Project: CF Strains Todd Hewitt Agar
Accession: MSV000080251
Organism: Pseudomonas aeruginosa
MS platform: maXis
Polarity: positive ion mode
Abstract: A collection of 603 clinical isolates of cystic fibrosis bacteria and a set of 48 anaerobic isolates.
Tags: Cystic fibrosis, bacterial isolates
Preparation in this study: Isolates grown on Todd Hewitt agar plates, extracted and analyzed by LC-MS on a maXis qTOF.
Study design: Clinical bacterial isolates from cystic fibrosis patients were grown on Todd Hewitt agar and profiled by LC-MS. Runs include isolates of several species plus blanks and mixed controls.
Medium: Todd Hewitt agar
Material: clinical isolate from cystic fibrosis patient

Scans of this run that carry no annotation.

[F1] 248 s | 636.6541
vs, over 60% | 229.0998
s, 25 to 60% | 213.0704 440.1425
m, 5 to 25% | 159.0340 169.1094 183.1017 187.0236 197.0830 211.0927 212.0487 215.0871 230.1033 240.0509 244.0661 245.0520 263.0768 280.0995 284.0524 296.1238 304.0985 312.1117 314.0715 325.1079 343.1093 381.2005 409.1762 427.1798 441.1440 456.1058 490.1082 491.0925 500.0934 516.0757 534.0891 535.6360 541.4732

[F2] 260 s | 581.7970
vs, over 60% | 532.2658 581.7983
s, 25 to 60% | 171.1476 199.1418 215.1397 227.1084 360.1961 396.2034 467.7378
m, 5 to 25% | 117.0787 200.1371 212.1409 229.1517 230.1189 244.1230 245.1128 284.1256 336.1562 344.1812 376.1855 396.6776 408.1771 410.2120 411.1909 441.2122 460.2251 467.2207 484.2248 487.1971 487.2673 509.2640 523.7478 532.7665 558.9305 574.2484 580.2805

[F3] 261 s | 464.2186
vs, over 60% | 407.6765
s, 25 to 60% | 408.1775 464.2198
m, 5 to 25% | 136.0759 166.0911 187.0722 189.0596 219.1480 230.0797 231.0939 241.1217 260.1107 292.1192 293.9296 305.1070 317.7852 333.1490 336.1549 343.6578 347.1232 348.6508 358.1469 359.6831 375.1259 384.6962 398.1823 400.9877 408.4261 408.6787 414.6801 416.1478 417.1825 435.2683 441.7164 443.2134 446.6645

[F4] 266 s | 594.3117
vs, over 60% | 245.1135
s, 25 to 60% | 455.2623 583.3262
m, 5 to 25% | 116.0868 131.1144 147.0781 151.0430 171.1450 173.0932 189.0894 199.1004 217.1367 225.8892 229.1503 230.1125 244.1295 244.8616 246.1180 247.1158 278.1622 297.6730 306.1492 338.1992 342.1846 343.2373 401.2779 419.7154 434.1777 441.2480 442.2550 456.0439 488.2501 562.2621 582.3369 584.3329 586.3621

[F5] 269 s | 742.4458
vs, over 60% | 742.4459
s, 25 to 60% | 441.3106
m, 5 to 25% | 121.0893 183.1507 197.1304 211.1500 212.1563 215.1425 229.1605 230.1105 241.1643 244.1341 245.1151 247.1218 302.1481 323.1688 324.2282 344.1731 360.2065 376.1856 376.6859 430.7419 473.2710 474.2381 481.6742 512.2834 528.0302 532.2962 597.3635 625.3673 626.3630 630.9996 632.2989 632.9686 724.4244 740.4304

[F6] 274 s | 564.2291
vs, over 60% | 564.2247
s, 25 to 60% | 227.0832 229.1372 492.6903 507.6914 508.1933 508.6964
m, 5 to 25% | 105.0627 126.0418 140.0629 173.1178 209.0731 209.1363 211.0871 230.1353 233.1092 245.1053 246.9949 262.1442 271.1155 324.1448 344.1567 355.0677 377.1871 399.6528 405.6760 415.1556 450.1577 456.2029 464.1917 470.0175 492.1742 493.1846 496.7093 527.2053 555.1714

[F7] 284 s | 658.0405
vs, over 60% | 245.1125
s, 25 to 60% | 246.1150 583.3216 584.3143
m, 5 to 25% | 149.1038 168.1047 197.1241 201.1215 211.1415 227.0985 261.1715 273.1607 280.1466 296.1952 308.1930 318.6983 341.1875 342.1823 356.1346 397.2642 414.2173 418.2121 424.7624 427.2583 453.2239 455.2634 468.1994 469.5080 472.1738 473.2833 522.2702 532.2577 573.2011 591.6664 606.3792 646.4562

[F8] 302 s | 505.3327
vs, over 60% | 505.3324
m, 5 to 25% | 91.0600 107.0862 129.0993 130.9967 139.0507 144.0122 186.1268 206.9660 213.1169 229.0943 229.1243 231.1207 239.1404 254.1430 277.1318 288.9910 301.9824 303.0854 318.6640 320.9499 326.9609 327.1119 336.8732 336.9316 336.9754 340.2200 341.2475 353.2083 369.1160 384.2394 385.1986 390.9789 391.1833 415.0649 444.0374

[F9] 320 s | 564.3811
vs, over 60% | 564.3792
s, 25 to 60% | 373.0183 389.0475
m, 5 to 25% | 120.0809 131.0059 151.0087 162.0625 193.1097 200.0777 204.0565 221.9951 233.1288 233.9947 247.1063 251.1602 254.1526 269.0246 270.0919 290.9375 292.9518 318.9587 327.0005 333.9390 348.2124 352.0773 393.4002 398.8324 402.0506 406.9283 422.9961 428.2744 464.0083 473.2909 501.0982 561.3054 562.3751

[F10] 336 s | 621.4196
vs, over 60% | 621.4166
m, 5 to 25% | 117.0935 127.0005 131.0082 151.0136 171.0485 184.0660 184.1011 238.1302 269.9384 299.1530 311.2134 318.6677 323.1440 339.2199 349.9953 353.1711 358.8762 396.9212 400.1078 434.1444 443.1207 445.8664 448.1313 450.2125 451.0270 475.9978 490.2198 496.8841 539.9954 575.8958 579.3262 585.1302 587.9177 604.3080 619.6313

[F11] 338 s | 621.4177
vs, over 60% | 621.4153
m, 5 to 25% | 111.0682 129.0158 131.8331 135.0411 144.9872 170.8487 201.1336 209.1137 221.1015 240.9577 244.1248 252.1410 261.0988 266.9485 288.9135 300.0097 323.9879 338.9600 368.9329 383.2466 402.8882 432.7952 440.8472 449.8583 451.1241 480.8198 499.1066 531.1965 540.0122 554.2444 559.0115 572.4614 585.1158 590.5187 618.6866

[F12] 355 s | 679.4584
vs, over 60% | 679.4581
m, 5 to 25% | 133.0067 137.0980 144.0743 185.0816 189.0785 239.1283 264.1399 284.9401 288.9101 322.9155 345.0481 350.2520 350.8066 363.2164 365.0524 379.0977 382.0684 405.8545 407.2373 413.1396 421.3542 445.4505 446.0255 462.5323 480.8199 515.2906 516.8713 565.1129 581.1172 592.8399 597.0147 627.5295 664.7882 670.6545 674.8484

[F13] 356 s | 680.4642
vs, over 60% | 680.4609
s, 25 to 60% | 253.0002 508.7766 526.9619
m, 5 to 25% | 150.0184 151.0160 159.0197 176.0664 192.0668 230.2903 234.1192 237.1096 266.1271 268.8875 277.1980 281.1672 296.8844 304.8459 344.2248 368.9441 375.0326 388.8042 412.9291 433.0555 433.7466 437.1898 449.9254 496.0289 497.9434 524.9741 533.8384 547.1206 593.3331 608.6108 609.0179 674.5618

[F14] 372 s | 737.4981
vs, over 60% | 737.5005
s, 25 to 60% | 437.1924
m, 5 to 25% | 115.0371 124.1110 151.0036 161.0032 164.0036 169.0132 176.1317 221.1331 229.1265 240.1243 318.8013 333.0809 338.8379 340.8424 351.1849 408.0262 414.2457 414.7799 453.1555 464.8718 466.0041 513.0031 517.8864 528.0011 537.9553 558.7910 561.9298 567.9683 569.0775 571.0853 675.0553 700.4326 709.0451 718.0299

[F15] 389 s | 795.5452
vs, over 60% | 795.5410
m, 5 to 25% | 111.0034 186.9526 196.9384 207.9342 218.0677 221.1255 233.1808 244.9366 252.0152 268.2204 269.2143 277.2019 290.7923 304.0454 309.1763 349.4196 360.0376 376.8104 463.3841 478.3783 480.8555 486.9953 510.8471 515.0026 518.9395 569.0808 589.7036 607.9650 611.2339 615.0833 620.9847 673.0670 682.9796 712.0538 792.3630

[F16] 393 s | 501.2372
vs, over 60% | 335.1524
s, 25 to 60% | 301.1851 336.1534 353.1626 409.1908 410.1894
m, 5 to 25% | 90.9804 119.0809 129.0632 130.9991 149.9553 156.0234 171.0670 239.2420 261.0731 278.9651 285.7527 295.1164 296.8915 306.1562 317.1453 318.1428 318.7813 319.1257 322.1907 323.1620 335.2336 337.1180 337.1449 354.1703 383.1727 388.2795 399.2296 410.2532 457.1865 499.2844

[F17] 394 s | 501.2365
vs, over 60% | 335.1530
s, 25 to 60% | 317.1419 353.1641 409.1867
m, 5 to 25% | 102.0512 112.0381 112.9955 124.9322 135.0064 140.9937 222.8904 225.0681 250.0147 250.9397 269.1354 279.0878 317.1895 318.1541 318.2064 320.3305 321.0282 325.3095 336.1550 337.1433 353.1111 354.1578 355.1687 367.0146 369.0969 370.0141 405.9663 408.9759 410.1851 412.1822 413.1918 458.1516

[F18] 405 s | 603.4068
vs, over 60% | 603.4086
m, 5 to 25% | 136.1178 215.0719 215.9591 261.0316 277.0628 279.1613 294.0862 318.9485 337.1001 343.1861 347.9833 363.9634 380.0586 417.9298 419.1418 420.9752 424.8057 429.3123 430.7551 440.9395 441.8708 468.2149 469.1057 471.9604 475.0180 475.0576 479.1770 503.2951 513.1409 528.1044 532.2422 545.1545
w, up to 5% | 576.2066

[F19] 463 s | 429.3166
vs, over 60% | 429.3162
m, 5 to 25% | 116.9730 119.9371 126.9758 145.0542 147.1181 151.0966 176.0611 256.8566 270.0689 274.1515 276.9531 300.9744 309.2839 316.8673 324.3282 336.0710 340.2236 343.2591 356.2184 371.1583 385.3585 394.3745

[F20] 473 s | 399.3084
vs, over 60% | 399.3088
m, 5 to 25% | 119.0570 157.0654 173.0486 178.9693 193.2008 196.9044 264.2463 270.0721 276.9630 281.1505 283.2745 288.1163 296.9392 311.3044 338.2063 338.3013 343.2223 357.1570

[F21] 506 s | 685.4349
vs, over 60% | 353.2651
s, 25 to 60% | 354.2694 685.4332
m, 5 to 25% | 355.2764
w, up to 5% | 154.1222 193.0904 200.9588 353.0852

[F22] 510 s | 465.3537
vs, over 60% | 465.3503
m, 5 to 25% | 95.0851 105.0937 127.0943 136.0660 148.9075 162.0494 162.9744 176.0660 193.0843 194.7924 198.9652 217.0639 230.1601 239.1490 244.0278 267.1198 271.2522 299.0524 308.1899 310.3049 311.2841 345.2279 353.2287 355.0854 368.3389 368.4127 369.3634 426.3090 446.3768
w, up to 5% | 208.0308 212.2351 281.0499 320.3084 340.2632 442.2829

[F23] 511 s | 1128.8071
vs, over 60% | 465.3535
s, 25 to 60% | 466.3549
m, 5 to 25% | 465.2196 467.3596
w, up to 5% | 311.1248 345.9301 420.9001 446.2509 460.3188 473.2160 549.4887 605.4797 1043.0826

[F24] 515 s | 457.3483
vs, over 60% | 457.3454
m, 5 to 25% | 95.0870 112.1115 135.1215 137.1021 175.0361 184.1464 239.2350 248.9025 251.0397 255.2305 275.0138 303.0361 354.2654 375.1741 412.2941 417.2008 419.3841 454.4051 455.3505 455.5457

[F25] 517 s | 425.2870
vs, over 60% | 425.2880
w, up to 5% | 84.0815 89.9385 97.1021 157.9885 202.1467 223.8260 226.8908 246.8467 259.1650 264.0910 271.1315 281.1607 291.0830 299.2042 299.2592 312.8529 321.1491 324.3239 327.2842 328.1011 328.2847 377.1720 380.1506 418.8884 422.3866 423.3759 423.7850

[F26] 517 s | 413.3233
vs, over 60% | 413.3229
m, 5 to 25% | 154.0529 172.0536 176.0636 186.0779 219.0310 220.9593 317.1821 321.2239 328.0795 352.2895 411.2985

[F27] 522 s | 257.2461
vs, over 60% | 175.0618
m, 5 to 25% | 85.8681 104.0468 107.0839 115.0564 116.0501 118.0603 121.8998 126.0945 132.0749 133.0499 133.1004 137.1302 138.1260 146.0608 147.0690 148.0742 162.0520 170.0592 172.0951 174.0543 176.0725 186.0526 188.0692 189.0725
w, up to 5% | 96.9884 134.0561 158.0533 193.9472 240.1401

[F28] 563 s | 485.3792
vs, over 60% | 485.3792
m, 5 to 25% | 148.0355 158.0208 172.0403 184.8999 195.0589 195.1839 205.0909 215.0653 222.9819 229.1239 258.9599 273.1874 301.2119 318.1703 330.1455 330.3478 331.1649 346.7811 353.1701 376.1800 383.3273 395.1755 411.2697 435.1877 435.2956 482.5420 483.3076
w, up to 5% | 242.8431

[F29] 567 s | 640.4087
vs, over 60% | 640.4022
m, 5 to 25% | 115.0737 117.0870 133.0902 168.0357 200.1251 203.1308 205.1653 208.9124 233.1745 256.1147 271.1578 311.1781 311.2939 317.9581 320.1490 330.7713 360.1537 371.1735 380.7557 400.2348 411.2302 417.2384 432.9892 457.2881 463.8581 471.0745 560.7635 573.3554 578.3548 578.3882 617.9100 637.3373 637.3920 638.4055 638.6104

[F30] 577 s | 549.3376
vs, over 60% | 293.1699
s, 25 to 60% | 137.0605 165.0546 166.0621 175.0364 183.0647 195.0758 200.0296 209.0732 220.1297 222.1162 233.1740 235.1239 237.1461 266.0685 281.2570 284.8207 288.2545 294.1772 295.2029 296.2576 299.3520 317.1659 342.7581 349.1998 376.1932 379.2209 380.9106 391.3087 441.4059 450.9292 489.3131 546.3708 547.2596 547.3154 547.3802

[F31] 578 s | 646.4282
vs, over 60% | 646.4276
m, 5 to 25% | 149.0948 176.1456 190.1296 207.1389 212.2357 216.0971 216.1342 223.0964 223.1180 234.1468 235.1544 262.1447 263.1504 280.1537 298.1614 313.2965 362.1620 415.2543 474.2832 475.2798 534.3029 586.3978 587.4118 644.1069 644.4183
w, up to 5% | 171.1216 172.0930 204.0962 208.1375 282.1650 283.1108 294.1814 320.1528 368.4138 476.1539

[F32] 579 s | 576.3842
vs, over 60% | 576.3865
s, 25 to 60% | 537.3113 538.3072
m, 5 to 25% | 87.0977 89.0585 144.0767 146.0976 157.1099 184.0553 185.1140 233.1896 235.1547 260.8772 281.2308 293.2036 331.1730 344.1476 349.1813 371.1624 378.2002 381.2954 395.2912 411.2547 425.3175 474.2905 513.3880 519.3553 521.3188 535.4016 536.9437 550.1709 569.3265 573.2988 573.4888 573.8606 574.4941

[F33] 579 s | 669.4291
vs, over 60% | 669.4266
s, 25 to 60% | 87.0444 200.1203 397.2185
m, 5 to 25% | 88.0446 117.0943 139.1469 143.1167 171.1086 186.1296 203.1276 215.9822 227.1277 233.1757 245.1260 273.1790 278.1290 282.1349 284.2659 319.2322 323.2048 336.1419 415.2258 415.2571 416.2536 446.2647 483.3616 483.4068 497.2741 584.8802 653.4586 666.4393 666.4573 666.7424 667.3770 667.4652

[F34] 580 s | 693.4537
vs, over 60% | 693.4540
m, 5 to 25% | 227.1280 437.2138 505.3496 506.3560 551.5057 552.5172 691.4523 691.5060
w, up to 5% | 122.0692 123.1213 130.0906 135.0827 145.0639 159.0800 171.0998 175.1287 205.9949 211.0983 223.1993 240.2441 249.1122 305.1795 311.2909 313.2684 315.1289 357.1347 389.2044 483.3661 510.2444 531.9573 553.4992 658.5446 662.4069 690.4498 690.4895

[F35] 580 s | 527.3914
vs, over 60% | 527.3899
m, 5 to 25% | 132.1049 139.0390 139.1117 157.0880 157.1204 165.0497 184.8929 191.0215 195.1289 207.2207 225.8293 227.1458 227.1967 228.2106 255.2397 282.2685 284.2992 304.7178 324.2492 329.1791 330.2512 337.1544 353.2085 358.8461 366.9348 373.2065 378.2350 467.1955 477.3607 483.1679 523.5999 524.2825 524.6078 525.2877 525.3629

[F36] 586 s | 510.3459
vs, over 60% | 510.3461
s, 25 to 60% | 134.0842 144.0911 149.0269 178.0903 181.9470 184.9801 273.1620 299.3182 373.2067 388.4011 425.2030 447.3155 457.1825 507.3370
m, 5 to 25% | 164.1495 175.0289 181.1033 209.0765 214.1806 216.1811 253.2662 261.1567 301.2749 304.9783 308.8160 312.8289 371.1664 372.1820 381.8044 426.7949 467.2086 469.3438 476.3928 508.3280 508.5352

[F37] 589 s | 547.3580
vs, over 60% | 157.0830 413.2644
s, 25 to 60% | 158.0842 291.1710 414.2660
m, 5 to 25% | 125.0898 136.0754 137.1302 156.1373 160.0766 161.0262 189.0152 217.1637 220.0087 243.1717 255.1482 262.1464 282.2879 301.1252 301.1468 302.1408 310.3542 314.2960 319.1214 361.1499 390.3496 403.2346 414.6876 415.2829 427.8705 432.2775 445.3446 481.3464 528.4225 545.3832 547.3605

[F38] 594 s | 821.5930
vs, over 60% | 821.5965
m, 5 to 25% | 111.1140 157.0876 177.1096 208.8920 233.1704 260.1578 266.1851 291.2151 314.0070 336.1506 346.9778 360.9194 365.2148 372.2423 372.2692 386.3732 394.8517 421.7981 435.3165 437.9459 450.4267 485.1570 551.4901 575.8898 589.2138 597.0084 619.3925 643.0201 657.5486 745.9166 786.5175 817.5706 817.6217 818.6354 819.6375

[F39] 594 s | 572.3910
vs, over 60% | 572.3900
s, 25 to 60% | 177.0866 248.1281 399.2287 400.2486 460.2693 461.2646
m, 5 to 25% | 109.1032 124.1046 155.0660 156.0777 176.0608 202.1210 204.1128 209.1161 216.0957 239.0908 260.1642 266.1392 285.1307 286.1756 286.8284 288.1183 348.1363 359.2295 401.2517 402.2571 413.2679 456.4503 457.3002 512.3737 513.3761 533.2178 552.3120 569.4216 570.4161

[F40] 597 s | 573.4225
vs, over 60% | 573.4262
s, 25 to 60% | 247.1043 248.1276 266.1346
m, 5 to 25% | 106.0683 121.1048 130.9559 149.0610 150.0673 152.0807 165.0881 177.0875 179.0741 193.1154 195.0623 202.1201 220.0997 221.1164 248.0919 265.1135 273.1455 288.1774 317.1367 331.2393 341.1743 359.2284 400.2910 413.2730 435.6786 460.2577 461.2950 461.3958 512.3672 513.3747 570.5844 571.4211
